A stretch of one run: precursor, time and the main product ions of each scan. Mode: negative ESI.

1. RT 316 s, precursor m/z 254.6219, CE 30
74.0232:100 254.6221:52 96.9582:32 90.8979:4

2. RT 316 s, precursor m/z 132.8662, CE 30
132.8662:100 74.7863:1 115.2711:1 86.5546:1 101.3390:1 124.9355:1

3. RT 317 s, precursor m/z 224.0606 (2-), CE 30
224.0605:100 96.9585:77 351.1622:24 352.1667:4

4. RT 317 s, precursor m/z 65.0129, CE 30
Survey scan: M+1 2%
65.0129:100 59.0063:1 57.7560:1

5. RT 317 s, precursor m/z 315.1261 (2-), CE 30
315.1258:100 156.0983:2 54.6662:2 50.1056:2 63.7644:1 94.8059:1 159.9302:1

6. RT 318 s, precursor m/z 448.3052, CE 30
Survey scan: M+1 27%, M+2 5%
448.3052:100 74.0231:40 386.3042:2 112.0730:1 404.3151:1 112.0829:1 402.3007:1

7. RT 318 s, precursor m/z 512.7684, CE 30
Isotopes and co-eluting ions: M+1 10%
432.3103:100 74.0231:47 433.3136:44 96.9585:27 56.9179:3 388.3211:2 57.0294:1 108.0746:1 135.9691:1

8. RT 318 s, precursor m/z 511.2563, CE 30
511.2539:100 96.9585:47 431.2977:26 74.0231:20 432.3106:14 61.9868:10 430.2949:5 433.3113:1 82.0251:1 82.8808:1

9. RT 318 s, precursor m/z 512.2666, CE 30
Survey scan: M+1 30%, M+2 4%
512.2668:100 432.3102:99 74.0231:32 96.9585:15 56.9179:3 388.3210:2 108.0746:1 432.1679:1 128.0627:1

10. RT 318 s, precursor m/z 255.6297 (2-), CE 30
255.6296:100 74.0231:73 437.2349:41 96.9585:15 438.2383:6 395.2231:2 63.9058:1 313.1468:1 381.2092:1 339.1622:1

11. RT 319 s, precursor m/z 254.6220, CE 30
74.0232:100 96.9583:35 179.9615:2 200.8304:2

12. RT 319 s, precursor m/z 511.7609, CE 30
432.3101:100 74.0231:35 96.9585:19 56.9179:3 388.3208:2 108.0746:1

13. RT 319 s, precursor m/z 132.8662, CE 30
132.8662:100 126.9995:1 98.0509:1 59.4789:1 68.5138:1 77.5781:1 62.7781:1

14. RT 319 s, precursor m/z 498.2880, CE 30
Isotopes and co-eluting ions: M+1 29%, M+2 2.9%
498.2877:100 55.3646:3 55.3680:1 124.5682:1

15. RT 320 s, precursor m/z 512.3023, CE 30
432.3102:100 74.0231:32 96.9585:16 56.9178:3 388.3205:2 56.9215:1 128.0627:1 108.0744:1

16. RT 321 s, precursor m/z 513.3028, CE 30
433.3137:100 74.0232:32 96.9585:19 432.3121:4 57.0293:3 57.0333:3 75.0264:2 389.3229:2

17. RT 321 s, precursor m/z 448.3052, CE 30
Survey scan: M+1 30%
448.3053:100 74.0231:45 386.3049:2 404.3166:2 112.0729:1 197.7971:1 402.2979:1 112.0828:1

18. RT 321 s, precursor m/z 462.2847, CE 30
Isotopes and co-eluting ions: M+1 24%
462.2847:100 74.0231:39 390.2995:26 201.9750:2 285.0467:2 109.0634:2 109.0534:2 163.0273:1 233.2160:1

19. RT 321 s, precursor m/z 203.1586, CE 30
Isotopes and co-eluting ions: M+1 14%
62.6999:100 135.1532:97 110.8085:95 55.3864:91 73.0646:86

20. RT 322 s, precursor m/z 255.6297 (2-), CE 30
255.6297:100 74.0231:99 437.2353:54 96.9585:18 200.4285:9 438.2405:5 395.2260:3 469.8726:3 353.3138:2 51.5628:2

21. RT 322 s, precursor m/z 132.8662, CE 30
132.8662:100 87.3129:1 74.7801:1 68.3845:1 74.1142:1 64.8517:1

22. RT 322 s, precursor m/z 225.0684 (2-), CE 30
225.0685:100 96.9585:36 353.1772:17 354.1828:3 166.9824:1 152.0030:1 95.9080:1 236.1550:1 231.0097:1 117.8070:1

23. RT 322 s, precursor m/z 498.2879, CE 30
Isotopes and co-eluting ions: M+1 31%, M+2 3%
498.2878:100 55.3646:3 197.4531:2 124.5681:1 55.3680:1

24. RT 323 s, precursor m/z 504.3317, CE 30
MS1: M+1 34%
504.3317:100 74.0232:16 56.0361:3 208.1010:1 425.4688:1 126.0803:1 112.0144:1 73.0774:1

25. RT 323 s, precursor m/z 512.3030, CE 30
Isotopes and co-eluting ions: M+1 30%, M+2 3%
512.3052:100 432.3102:11 56.9219:4 74.0232:3 96.9585:2 128.0724:1 56.9255:1 128.0844:1

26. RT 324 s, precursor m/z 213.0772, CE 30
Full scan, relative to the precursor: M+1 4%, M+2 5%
213.0769:100 64.9687:14 149.1151:9 63.9609:5 142.0038:2 147.0993:2 197.9904:1 139.9208:1 129.1241:1

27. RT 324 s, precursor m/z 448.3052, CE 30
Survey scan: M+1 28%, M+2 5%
448.3053:100 74.0231:42 386.3061:2 404.3163:1 112.0732:1 112.0829:1 402.2988:1 197.7975:1

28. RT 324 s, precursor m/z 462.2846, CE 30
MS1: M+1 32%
74.0231:100 406.2948:91 72.0439:57 389.2682:57 387.2525:27 371.2579:25 353.2467:23 388.2840:15 370.2755:7 407.2733:5

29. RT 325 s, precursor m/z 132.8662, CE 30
132.8662:100 107.8142:1 120.2357:1

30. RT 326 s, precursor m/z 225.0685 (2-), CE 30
225.0685:100 96.9585:29 353.1774:21 201.2272:2 354.1823:2 75.8920:2 263.7714:1 59.1852:1 60.2805:1 66.4071:1

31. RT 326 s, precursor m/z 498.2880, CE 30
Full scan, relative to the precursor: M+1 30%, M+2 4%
498.2877:100 197.4600:4 55.3646:3

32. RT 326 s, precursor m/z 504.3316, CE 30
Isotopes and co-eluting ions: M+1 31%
504.3318:100 74.0230:11 56.0363:3 304.2056:1 56.0390:1 160.1220:1 271.0046:1 247.7310:1

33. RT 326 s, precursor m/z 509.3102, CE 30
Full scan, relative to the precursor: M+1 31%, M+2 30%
391.2838:100 509.3117:23 284.2672:6 407.2787:5 96.9587:2 283.2649:2 409.2916:2 59.0687:1 117.0185:1 391.2369:1

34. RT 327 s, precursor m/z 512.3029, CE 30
432.3101:100 74.0231:31 96.9584:18 61.9867:11 56.9181:5 56.9218:4 250.7511:2 447.1775:2 241.8317:2 140.1380:2

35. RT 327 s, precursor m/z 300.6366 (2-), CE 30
300.6365:100 96.9585:3 285.6146:1 75.1572:1 504.3091:1 502.4018:1 277.0362:1 594.1451:1 57.8321:1 229.0518:1

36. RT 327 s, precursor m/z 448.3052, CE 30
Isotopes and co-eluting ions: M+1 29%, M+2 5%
448.3053:100 74.0232:41 386.3053:2 404.3158:1 112.0730:1 197.7950:1 112.0828:1 402.3031:1

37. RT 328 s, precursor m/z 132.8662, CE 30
132.8662:100 61.6775:1 94.4341:1 67.4234:1 67.0953:1

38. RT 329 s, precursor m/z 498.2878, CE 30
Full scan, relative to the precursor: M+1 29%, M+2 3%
498.2875:100 55.3645:3 55.3679:1 124.5681:1

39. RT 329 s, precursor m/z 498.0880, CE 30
498.2877:100 498.4646:1 498.4245:1 498.1175:1 498.1547:1

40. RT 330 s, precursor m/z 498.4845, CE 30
498.2877:100 498.1133:1 498.5111:1 498.4612:1

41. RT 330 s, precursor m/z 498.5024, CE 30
498.2875:100 498.4644:1 498.4245:1 498.1537:1

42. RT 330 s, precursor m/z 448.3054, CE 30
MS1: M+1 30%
448.3052:100 74.0231:39 386.3058:2 404.3154:2 112.0732:1 112.0814:1

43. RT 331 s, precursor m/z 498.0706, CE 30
55.3646:100 55.3680:35

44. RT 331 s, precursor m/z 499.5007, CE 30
124.8309:100

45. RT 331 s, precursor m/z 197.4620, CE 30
135.0288:100 66.9183:90 79.9404:89 54.4593:80 78.2280:76 124.6842:72 100.7990:69

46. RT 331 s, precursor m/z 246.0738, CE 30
246.0738:100 96.9585:96 168.0896:2 219.8157:2 102.1215:2

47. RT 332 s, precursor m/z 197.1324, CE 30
60.2891:100 88.5759:99 107.0607:98 173.7873:94 59.4641:83

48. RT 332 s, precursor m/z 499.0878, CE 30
124.8309:100

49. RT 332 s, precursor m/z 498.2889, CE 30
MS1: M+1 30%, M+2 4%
498.2878:100 55.3646:3 55.3680:1 124.5680:1

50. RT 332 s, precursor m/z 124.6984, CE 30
89.2905:100 121.8205:94

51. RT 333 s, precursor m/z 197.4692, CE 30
90.6808:100 72.9338:91 55.2860:86 52.4490:85

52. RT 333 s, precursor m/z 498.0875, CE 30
197.1228:100

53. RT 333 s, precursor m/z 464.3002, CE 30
464.3000:100 74.0231:52 420.3108:2 360.6980:1

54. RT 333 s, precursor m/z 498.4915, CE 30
498.2879:100 498.4612:1 498.4254:1 498.0644:1

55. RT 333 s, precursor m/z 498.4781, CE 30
55.3646:100 124.5683:30 55.3680:29 197.1362:19

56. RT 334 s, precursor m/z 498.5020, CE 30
55.3645:100 55.3679:41 124.5679:36

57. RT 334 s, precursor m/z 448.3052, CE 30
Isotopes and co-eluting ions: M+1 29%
448.3052:100 74.0231:42 386.3047:3 404.3180:2 197.8112:1 112.0730:1 402.3015:1 112.0825:1

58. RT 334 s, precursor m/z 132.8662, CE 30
132.8662:100 68.7825:2 60.5987:2 91.5820:1

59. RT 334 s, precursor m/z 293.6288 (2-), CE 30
293.6289:100 197.1825:3 96.9589:3 73.4053:1 73.4101:1 490.2962:1

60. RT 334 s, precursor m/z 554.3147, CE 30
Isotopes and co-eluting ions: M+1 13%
269.2477:100 554.3140:77 494.3235:42 224.0682:10 78.9573:3 168.0418:1 242.0793:1 152.9940:1

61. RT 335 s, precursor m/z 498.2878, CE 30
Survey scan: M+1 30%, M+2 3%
498.2878:100 55.3646:3 55.3680:1 124.5682:1 197.2436:1

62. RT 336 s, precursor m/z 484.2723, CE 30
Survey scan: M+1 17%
484.2716:100 145.9077:2 98.9251:1 355.3826:1 388.1968:1 57.0884:1

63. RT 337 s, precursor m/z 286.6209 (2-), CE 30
286.6210:100 96.9585:12 476.2841:8 197.1828:4 197.1605:3 304.2220:2 454.3138:1 347.0501:1 87.4182:1 156.1906:1

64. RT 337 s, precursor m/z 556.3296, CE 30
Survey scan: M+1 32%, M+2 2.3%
556.3292:100 139.0776:1 139.0908:1

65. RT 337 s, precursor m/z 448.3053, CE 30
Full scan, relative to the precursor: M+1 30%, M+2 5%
448.3053:100 74.0232:44 386.3066:2 197.8236:1 404.3159:1 112.0733:1 112.0823:1

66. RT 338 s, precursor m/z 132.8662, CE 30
132.8663:100 81.9184:3 107.5124:3 95.3028:3

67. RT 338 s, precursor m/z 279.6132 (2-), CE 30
279.6131:100 96.9585:42 462.2667:21 463.2678:2 197.4980:2 69.9015:1 69.9061:1 51.3624:1 304.2121:1 124.0059:1

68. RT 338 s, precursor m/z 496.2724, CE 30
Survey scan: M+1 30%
496.2721:100 304.2046:1 445.4756:1 248.0705:1 316.7417:1 299.1893:1 262.8876:1 90.0150:1 53.0832:1

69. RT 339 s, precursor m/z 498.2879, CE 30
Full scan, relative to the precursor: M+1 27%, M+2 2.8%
498.2877:100 498.1136:1 498.5116:1 498.4574:1

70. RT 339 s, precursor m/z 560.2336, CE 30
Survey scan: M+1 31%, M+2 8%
480.2771:100 462.2673:25 96.9585:6 480.3570:2 560.2373:1 102.8667:1 311.3839:1 558.2713:1

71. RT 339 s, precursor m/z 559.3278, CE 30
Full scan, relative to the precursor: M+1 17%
559.3328:100 139.8293:1 394.1393:1 72.9220:1 206.9929:1 378.7538:1

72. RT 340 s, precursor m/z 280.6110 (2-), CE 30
280.6130:100 96.9585:53 463.2697:19 464.2676:12 98.9542:11 462.2669:7 98.9625:2 97.9577:1 70.0271:1 465.2632:1

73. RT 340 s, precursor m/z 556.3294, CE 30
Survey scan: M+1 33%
556.3291:100 197.1729:1 139.0777:1 139.0909:1

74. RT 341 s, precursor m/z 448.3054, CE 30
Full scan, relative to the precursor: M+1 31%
448.3053:100 74.0232:46 386.3042:2 404.3167:1 112.0730:1 112.0830:1

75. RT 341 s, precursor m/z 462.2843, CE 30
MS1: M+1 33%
462.2848:100 74.0232:45 196.0369:3 140.0100:1 78.9570:1 400.2848:1 432.9254:1

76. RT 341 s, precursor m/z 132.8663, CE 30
132.8663:100 92.9948:1 67.8558:1 67.6925:1 69.1915:1 81.7995:1 51.1018:1 52.3325:1

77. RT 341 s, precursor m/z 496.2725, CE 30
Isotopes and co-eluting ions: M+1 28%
496.2717:100 434.7729:1 100.1189:1 355.0013:1 433.7977:1 168.8635:1

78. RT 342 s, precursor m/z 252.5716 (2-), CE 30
79.9558:100 252.5715:70 262.1109:65 425.1878:11 262.1414:4 76.4141:3 263.1168:3 139.0314:2 205.0680:2 147.5487:2

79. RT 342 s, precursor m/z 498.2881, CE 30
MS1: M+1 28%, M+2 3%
498.2878:100 55.3646:3 55.3680:1 124.5683:1

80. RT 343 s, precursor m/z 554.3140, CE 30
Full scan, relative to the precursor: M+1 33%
554.3138:100 61.5896:3 197.1900:2 138.5738:1 61.5935:1

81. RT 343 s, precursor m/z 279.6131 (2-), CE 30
279.6131:100 96.9584:24 462.2656:12 199.9167:2 79.9557:1 461.2545:1 304.1994:1 197.1258:1 56.4896:1 69.6419:1

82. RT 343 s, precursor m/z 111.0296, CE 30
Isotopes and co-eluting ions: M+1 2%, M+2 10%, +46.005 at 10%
111.0299:100 84.0189:70 99.5671:52 57.3532:50 64.6727:41

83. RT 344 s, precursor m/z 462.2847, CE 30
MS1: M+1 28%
462.2845:100 74.0231:44 418.2951:2 400.2827:1 398.2692:1 197.8241:1

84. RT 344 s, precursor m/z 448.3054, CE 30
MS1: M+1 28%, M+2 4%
448.3052:100 74.0231:40 386.3057:2 112.0730:1 404.3145:1 112.0829:1

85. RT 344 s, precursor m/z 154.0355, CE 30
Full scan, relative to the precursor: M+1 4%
111.0297:100 84.0188:38 154.0360:6 51.8950:1

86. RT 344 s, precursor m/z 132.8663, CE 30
132.8662:100 103.5090:2 73.3592:1 53.6670:1 121.1693:1 79.2618:1 79.2369:1 115.5482:1 74.7511:1 53.3492:1

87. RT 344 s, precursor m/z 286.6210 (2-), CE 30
286.6210:100 96.9585:13 476.2829:6 202.3327:1 71.6538:1 152.9373:1 70.5096:1 219.7812:1 54.3726:1 392.8421:1

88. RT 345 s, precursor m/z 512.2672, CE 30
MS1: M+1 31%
512.2668:100 432.3087:5 227.2004:4 56.9179:3 124.0059:2 200.8018:2 452.2764:1 128.0644:1 52.9318:1 200.8188:1

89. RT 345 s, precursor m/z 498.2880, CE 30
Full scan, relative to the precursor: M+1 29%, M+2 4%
498.2877:100 55.3645:3 197.4659:1 124.5681:1 55.3679:1

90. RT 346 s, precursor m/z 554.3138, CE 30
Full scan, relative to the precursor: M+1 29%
554.3138:100 197.1857:4 304.2147:1 525.3734:1 422.3980:1 60.0922:1 123.8891:1

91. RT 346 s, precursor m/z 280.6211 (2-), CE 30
280.6209:100 96.9585:18 464.2815:9 465.2849:1 70.1534:1

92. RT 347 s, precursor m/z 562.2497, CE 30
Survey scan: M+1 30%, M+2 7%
482.2929:100 53.5874:3 53.5905:1

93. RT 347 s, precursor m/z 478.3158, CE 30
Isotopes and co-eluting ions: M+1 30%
478.3160:100 448.3055:34 74.0231:25 104.0338:14 416.3151:12 430.2939:4 386.3026:1 355.2626:1 404.3129:1 373.2754:1

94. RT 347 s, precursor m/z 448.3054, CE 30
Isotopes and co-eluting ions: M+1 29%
448.3052:100 74.0231:41 386.3058:2 112.0730:1 112.0828:1 404.3167:1

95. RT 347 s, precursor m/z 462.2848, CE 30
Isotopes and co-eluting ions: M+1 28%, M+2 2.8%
462.2846:100 74.0232:44 418.2951:2 54.9937:1

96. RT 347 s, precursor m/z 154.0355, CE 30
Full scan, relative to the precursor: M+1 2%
111.0296:100 84.0187:37 154.0358:2

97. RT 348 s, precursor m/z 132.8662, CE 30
132.8662:100 71.1460:2 72.8156:2 121.2909:1 76.0509:1

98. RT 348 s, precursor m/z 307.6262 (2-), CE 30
293.6289:100 307.6263:94 294.1300:18 197.5860:8 96.9581:3 412.6399:2 490.2961:2 285.6112:2 590.6992:1 120.1289:1

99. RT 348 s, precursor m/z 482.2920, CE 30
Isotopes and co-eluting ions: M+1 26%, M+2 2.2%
482.2927:100 482.4591:1 482.1628:1 482.0775:1

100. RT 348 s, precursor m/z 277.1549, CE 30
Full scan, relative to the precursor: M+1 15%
277.1547:100 130.0857:38 141.1017:25 91.0536:9 216.1381:5 131.0480:1 188.1945:1 111.0410:1

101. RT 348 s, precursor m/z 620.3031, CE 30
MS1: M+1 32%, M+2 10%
482.2931:100 562.2517:4 53.5875:3 199.5360:3 120.5707:1

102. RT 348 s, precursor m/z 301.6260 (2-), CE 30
301.6260:100 197.5858:5 79.9556:1 408.7229:1 458.8404:1 53.9393:1 70.2693:1 68.8038:1

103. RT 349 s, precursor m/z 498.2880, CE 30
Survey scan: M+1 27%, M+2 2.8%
498.2876:100 55.3646:3 197.1704:2 124.5682:1 55.3681:1

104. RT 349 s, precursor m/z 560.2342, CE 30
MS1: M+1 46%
480.2770:100 462.2692:2 480.3566:2 480.3940:1 480.1957:1 346.0151:1 319.7513:1 482.9393:1 455.2870:1 261.2465:1

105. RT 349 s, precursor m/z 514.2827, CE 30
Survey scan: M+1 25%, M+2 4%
514.2825:100 122.9740:8 281.1230:3 276.9749:1 73.8745:1 273.9174:1 57.9363:1 141.8940:1 229.8949:1

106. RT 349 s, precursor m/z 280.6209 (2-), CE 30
280.6209:100 96.9585:11 464.2828:5 70.1535:1 199.9005:1

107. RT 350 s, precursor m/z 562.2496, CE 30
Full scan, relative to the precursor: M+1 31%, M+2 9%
482.2927:100 197.1458:5

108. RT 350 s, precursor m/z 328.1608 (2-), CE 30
328.1612:100 96.9585:40 75.0071:38 481.2973:27 85.0279:17 113.0227:8 581.3122:7 57.0329:4 59.0122:4 319.1560:2

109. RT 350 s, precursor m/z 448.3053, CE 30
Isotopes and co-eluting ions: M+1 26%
448.3052:100 74.0231:38 386.3060:2 112.0729:1 404.3162:1 112.0822:1

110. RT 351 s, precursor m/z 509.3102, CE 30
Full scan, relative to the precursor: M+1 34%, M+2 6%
391.2841:100 135.0283:37 509.3096:37 117.0177:20 87.0071:10 75.0072:3 407.2780:1 113.0228:1 212.0852:1 52.0633:1

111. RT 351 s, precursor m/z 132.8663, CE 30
132.8662:100 77.5447:2

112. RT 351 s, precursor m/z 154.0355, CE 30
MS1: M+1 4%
111.0296:100 84.0187:40 154.0356:2

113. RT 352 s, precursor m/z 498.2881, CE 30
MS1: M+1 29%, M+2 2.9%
498.2878:100 55.3645:3

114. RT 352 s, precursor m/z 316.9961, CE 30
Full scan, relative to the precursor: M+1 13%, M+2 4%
161.0229:100 237.0394:57 75.0072:16 316.9963:13 258.9898:2 198.7676:1 179.0350:1 237.0115:1 67.0455:1 237.0168:1

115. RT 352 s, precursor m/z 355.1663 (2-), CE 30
267.1504:100 535.3082:98 113.0228:59 85.0280:32 59.0123:18 536.3105:18 71.0122:17 267.6523:14 95.0123:14 99.0072:13

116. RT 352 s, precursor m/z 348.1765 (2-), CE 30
348.1764:100 75.0070:18 521.3280:14 85.0279:10 621.3423:3 339.1705:3 522.3322:3 113.0230:2 302.7558:2 244.7649:2

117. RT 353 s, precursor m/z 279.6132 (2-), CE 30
279.6118:100 96.9587:25 197.1033:15 462.2659:10 197.1253:6 304.2163:4 266.7940:3 165.7374:3 88.8119:3 497.5906:2

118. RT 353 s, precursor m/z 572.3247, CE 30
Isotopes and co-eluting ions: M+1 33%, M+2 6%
572.3245:100 152.0011:4 124.0056:4 199.9701:2 199.9528:1 143.0777:1 467.7956:1 122.9739:1

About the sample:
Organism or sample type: Homo sapiens
MS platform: Thermo Q Exactive Plus Orbitrap
Preparation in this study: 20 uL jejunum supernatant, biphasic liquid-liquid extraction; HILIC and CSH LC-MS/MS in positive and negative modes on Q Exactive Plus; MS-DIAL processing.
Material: jejunum lumen supernatant
Method: HILIC, negative mode
Time: time point 12
Sample: factor: Time point 12
Study: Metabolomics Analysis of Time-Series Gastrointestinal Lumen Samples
